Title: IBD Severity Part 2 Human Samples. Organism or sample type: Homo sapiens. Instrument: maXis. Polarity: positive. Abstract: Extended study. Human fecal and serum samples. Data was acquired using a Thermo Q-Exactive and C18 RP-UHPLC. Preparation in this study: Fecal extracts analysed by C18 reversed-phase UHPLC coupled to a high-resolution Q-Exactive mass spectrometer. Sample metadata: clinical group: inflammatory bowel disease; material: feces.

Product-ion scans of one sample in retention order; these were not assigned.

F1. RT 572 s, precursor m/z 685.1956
223.063 : 2983 | 297.082 : 1777 | 355.069 : 10000 | 356.071 : 2856 | 357.070 : 1062
359.029 : 2020 | 371.102 : 7007 | 372.104 : 3445 | 373.097 : 1376 | 429.092 : 6011
430.089 : 4529 | 431.094 : 1244 | 445.123 : 3044 | 447.116 : 1172

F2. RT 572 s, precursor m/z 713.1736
709.167 : 2583 | 710.168 : 10000 | 711.167 : 4990 | 713.174 : 588

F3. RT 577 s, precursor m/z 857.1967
223.063 : 425 | 355.068 : 540 | 430.080 : 546 | 685.370 : 320 | 855.201 : 1013
855.631 : 467 | 857.185 : 10000

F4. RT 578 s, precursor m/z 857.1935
285.015 : 450 | 343.768 : 605 | 355.070 : 442 | 357.067 : 760 | 437.192 : 551
857.185 : 10000

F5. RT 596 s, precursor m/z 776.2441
223.065 : 2952 | 281.053 : 1548 | 285.008 : 1703 | 299.066 : 2644 | 355.069 : 10000
356.071 : 4084 | 357.067 : 1714 | 359.029 : 3047 | 360.030 : 2952 | 371.100 : 6558
372.100 : 1202 | 415.037 : 1428 | 429.091 : 3999 | 430.093 : 1809

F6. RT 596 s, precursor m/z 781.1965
223.064 : 379 | 299.063 : 414 | 300.061 : 268 | 301.062 : 359 | 355.068 : 801
356.072 : 756 | 357.065 : 617 | 360.032 : 296 | 361.030 : 241 | 371.098 : 505
372.101 : 410 | 373.099 : 400 | 431.088 : 295 | 781.188 : 10000

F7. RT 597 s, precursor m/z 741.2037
149.044 : 1626 | 167.056 : 1779 | 225.043 : 2515 | 239.096 : 3391 | 281.051 : 1803
299.062 : 10000 | 300.061 : 2644 | 301.059 : 1765 | 355.067 : 2734 | 359.029 : 7520
361.030 : 1541 | 415.041 : 3311 | 416.039 : 1631 | 430.088 : 1387

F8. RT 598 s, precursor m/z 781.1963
223.065 : 287 | 299.061 : 450 | 355.070 : 813 | 356.072 : 611 | 357.070 : 562
359.028 : 303 | 360.031 : 215 | 361.026 : 222 | 371.101 : 335 | 372.103 : 309
373.100 : 239 | 429.092 : 189 | 430.088 : 296 | 781.188 : 10000

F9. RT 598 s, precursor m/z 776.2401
223.064 : 3159 | 297.083 : 1383 | 299.062 : 3267 | 300.064 : 1226 | 355.070 : 10000
356.071 : 2808 | 357.069 : 2328 | 359.029 : 2764 | 371.103 : 4805 | 372.103 : 1544
373.096 : 1044 | 429.090 : 3201 | 430.092 : 1118 | 445.121 : 1528

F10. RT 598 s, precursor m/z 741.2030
149.046 : 2111 | 167.057 : 2917 | 225.043 : 1874 | 239.095 : 3013 | 281.051 : 2932
299.062 : 10000 | 300.064 : 2839 | 301.060 : 1602 | 341.020 : 1492 | 355.071 : 2108
359.028 : 5107 | 360.029 : 1547 | 415.039 : 1741 | 429.088 : 1863

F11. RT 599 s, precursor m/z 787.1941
783.186 : 9922 | 784.185 : 10000 | 785.186 : 5635 | 787.188 : 864

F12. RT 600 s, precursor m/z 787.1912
783.186 : 10000 | 784.186 : 9072 | 785.185 : 5195 | 787.183 : 829

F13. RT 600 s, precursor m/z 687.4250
156.951 : 488 | 221.119 : 437 | 237.082 : 612 | 295.113 : 569 | 319.157 : 430
359.025 : 525 | 556.859 : 459 | 685.434 : 2996 | 687.416 : 10000

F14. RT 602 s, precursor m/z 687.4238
109.101 : 702 | 137.054 : 654 | 226.114 : 548 | 235.146 : 548 | 293.135 : 981
353.270 : 548 | 359.038 : 1077 | 391.297 : 548 | 529.306 : 673 | 561.268 : 587
576.144 : 548 | 685.374 : 740 | 685.440 : 3394 | 687.418 : 10000

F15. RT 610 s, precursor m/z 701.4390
158.981 : 538 | 235.130 : 635 | 297.086 : 545 | 355.070 : 2196 | 372.095 : 433
473.393 : 456 | 701.430 : 10000

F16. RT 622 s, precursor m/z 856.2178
300.069 : 789 | 301.058 : 1433 | 355.072 : 4114 | 356.071 : 3340 | 357.068 : 4058
358.066 : 1371 | 371.098 : 2463 | 372.100 : 2216 | 373.099 : 1438 | 374.100 : 954
430.088 : 1500 | 431.086 : 1196 | 432.101 : 1052 | 856.206 : 10000

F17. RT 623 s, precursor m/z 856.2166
223.062 : 1077 | 299.064 : 1607 | 301.062 : 1188 | 355.070 : 3500 | 356.071 : 2492
357.069 : 4455 | 358.071 : 985 | 359.028 : 1104 | 361.027 : 1254 | 371.100 : 2340
372.102 : 2002 | 373.101 : 2282 | 431.086 : 1538 | 856.206 : 10000

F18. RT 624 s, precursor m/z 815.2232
73.047 : 1704 | 149.044 : 1310 | 167.057 : 1201 | 221.088 : 1168 | 239.094 : 3052
281.051 : 2117 | 285.009 : 2283 | 299.061 : 5220 | 301.059 : 1149 | 355.070 : 10000
356.070 : 4077 | 357.067 : 2302 | 359.029 : 2881 | 415.033 : 1248

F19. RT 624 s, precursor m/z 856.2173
299.064 : 1155 | 301.060 : 1113 | 355.070 : 3670 | 356.071 : 3381 | 357.068 : 4102
358.068 : 1263 | 359.028 : 1113 | 371.102 : 1926 | 372.103 : 1954 | 373.099 : 3084
374.101 : 1163 | 431.086 : 1314 | 447.119 : 1265 | 856.207 : 10000

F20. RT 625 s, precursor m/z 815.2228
149.046 : 2291 | 167.054 : 1740 | 225.044 : 1471 | 239.097 : 3381 | 281.054 : 1853
285.011 : 1215 | 299.063 : 5137 | 300.063 : 1036 | 355.069 : 10000 | 356.070 : 4863
357.067 : 2134 | 359.030 : 1666 | 415.038 : 2190 | 429.087 : 1028

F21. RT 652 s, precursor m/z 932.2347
356.074 : 731 | 359.027 : 487 | 371.101 : 520 | 373.100 : 445 | 374.098 : 858
375.095 : 1199 | 429.087 : 436 | 431.085 : 520 | 432.082 : 600 | 447.117 : 989
448.119 : 642 | 929.229 : 9663 | 930.228 : 10000 | 932.222 : 4209

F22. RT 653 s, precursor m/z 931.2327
299.059 : 1039 | 355.071 : 1582 | 356.075 : 2261 | 357.071 : 4196 | 358.072 : 1307
359.028 : 1143 | 371.103 : 1736 | 372.101 : 2083 | 373.103 : 2022 | 431.085 : 2298
432.085 : 1020 | 447.113 : 1197 | 929.220 : 10000 | 931.224 : 8917

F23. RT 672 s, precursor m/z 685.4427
685.436 : 10000

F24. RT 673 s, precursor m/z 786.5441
122.096 : 2817 | 123.098 : 732 | 124.087 : 10000 | 125.089 : 1103 | 216.923 : 657
226.950 : 1178 | 251.126 : 649 | 495.291 : 642 | 551.327 : 3406 | 552.338 : 665
607.390 : 2930 | 608.391 : 2047 | 609.389 : 619 | 663.453 : 2009

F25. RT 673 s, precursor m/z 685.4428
685.436 : 10000

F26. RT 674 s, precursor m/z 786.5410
122.097 : 4355 | 123.089 : 551 | 124.087 : 10000 | 251.125 : 444 | 495.266 : 1042
496.260 : 551 | 551.330 : 1919 | 552.335 : 1220 | 607.389 : 4307 | 608.389 : 983
663.456 : 4810 | 664.454 : 2878 | 665.462 : 450 | 783.182 : 462

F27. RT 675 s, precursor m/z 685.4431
685.436 : 10000

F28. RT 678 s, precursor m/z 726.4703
685.436 : 10000 | 686.439 : 4824 | 687.443 : 1058 | 688.446 : 213

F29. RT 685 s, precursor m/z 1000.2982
299.065 : 2211 | 355.070 : 10000 | 356.069 : 2913 | 357.071 : 2129 | 359.032 : 1968
371.102 : 8579 | 372.106 : 2312 | 373.102 : 2135 | 429.088 : 3606 | 431.089 : 1108
445.118 : 4932 | 446.123 : 1569 | 447.121 : 1401 | 503.111 : 1209

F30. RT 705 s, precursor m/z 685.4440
158.966 : 398 | 226.952 : 231 | 237.112 : 213 | 271.118 : 257 | 363.180 : 213
379.172 : 289 | 425.215 : 217 | 683.438 : 220 | 683.592 : 365 | 685.438 : 10000

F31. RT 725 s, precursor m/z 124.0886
65.038 : 670 | 77.040 : 1261 | 79.055 : 3330 | 80.049 : 739 | 80.063 : 704
89.039 : 635 | 92.050 : 1661 | 104.050 : 652 | 106.066 : 10000 | 107.072 : 4192
108.076 : 748 | 120.082 : 1957 | 121.088 : 6724 | 122.095 : 3330

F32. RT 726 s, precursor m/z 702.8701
90.977 : 319 | 158.965 : 1475 | 226.951 : 10000 | 228.957 : 299 | 291.902 : 339
294.938 : 1030 | 362.926 : 1752 | 430.915 : 1106

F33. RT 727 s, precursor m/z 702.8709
90.977 : 554 | 158.965 : 1624 | 226.952 : 10000 | 227.956 : 335 | 294.939 : 670
362.927 : 2952 | 430.913 : 1079
